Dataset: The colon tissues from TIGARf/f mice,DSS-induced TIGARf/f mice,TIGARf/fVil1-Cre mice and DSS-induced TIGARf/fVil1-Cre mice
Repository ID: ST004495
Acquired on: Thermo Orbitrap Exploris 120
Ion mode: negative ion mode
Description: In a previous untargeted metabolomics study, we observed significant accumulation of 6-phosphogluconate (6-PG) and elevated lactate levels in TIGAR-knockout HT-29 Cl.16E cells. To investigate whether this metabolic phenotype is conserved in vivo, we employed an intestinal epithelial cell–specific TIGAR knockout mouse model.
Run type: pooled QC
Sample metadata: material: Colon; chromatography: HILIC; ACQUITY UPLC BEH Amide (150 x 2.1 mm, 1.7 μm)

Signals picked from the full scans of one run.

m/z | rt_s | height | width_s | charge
300.0395 | 199 | 4.4e4 | 6 | -
249.0880 | 200 | 1.3e5 | 4 | -
172.9580 | 200 | 2.6e4 | 10 | -
175.9400 | 200 | 2.6e4 | 9 | -
205.0620 | 200 | 2.5e4 | 14 | -
176.9811 | 200 | 1.4e5 | 34 | -
206.9746 | 200 | 1.3e5 | 27 | -
186.8866 | 200 | 4.3e4 | 12 | -
356.9641 | 200 | 3.7e4 | 31 | -
240.0462 | 200 | 2.9e4 | 2 | -
166.9413 | 200 | 2.7e4 | 8 | -
175.8829 | 200 | 2.7e4 | 39 | -
335.1478 | 200 | 2.5e4 | 13 | -
334.9703 | 200 | 2.5e4 | 13 | -
187.0100 | 200 | 2.2e4 | 15 | -
172.0600 | 200 | 2.1e4 | 13 | -
204.0000 | 201 | 2.0e5 | 39 | -
196.0113 | 201 | 9.8e4 | 4 | -
246.8951 | 201 | 9.6e4 | 9 | -
274.9617 | 201 | 9.1e4 | 11 | -
168.9144 | 201 | 8.3e4 | 12 | -
199.9019 | 201 | 7.8e4 | 9 | -
238.0489 | 201 | 7.2e4 | 4 | -
179.9559 | 201 | 6.9e4 | 34 | -
200.9047 | 201 | 6.3e4 | 13 | -
237.9744 | 201 | 4.5e4 | 8 | -
188.8834 | 201 | 3.4e4 | 9 | -
285.1344 | 201 | 2.9e4 | 85 | -
284.0305 | 201 | 2.4e4 | 12 | -
353.9423 | 201 | 2.2e4 | 9 | -
214.0334 | 201 | 2.2e4 | 5 | -
279.9337 | 201 | 2.2e4 | 9 | -
196.9945 | 201 | 2.2e4 | 8 | -
189.8615 | 202 | 1.8e5 | 18 | -
169.8778 | 202 | 1.2e5 | 109 | -
182.9302 | 202 | 7.7e4 | 29 | -
164.8397 | 202 | 6.7e4 | 15 | -
170.9114 | 202 | 5.3e4 | 12 | -
204.9247 | 202 | 3.9e4 | 9 | -
177.0406 | 202 | 3.4e4 | 13 | -
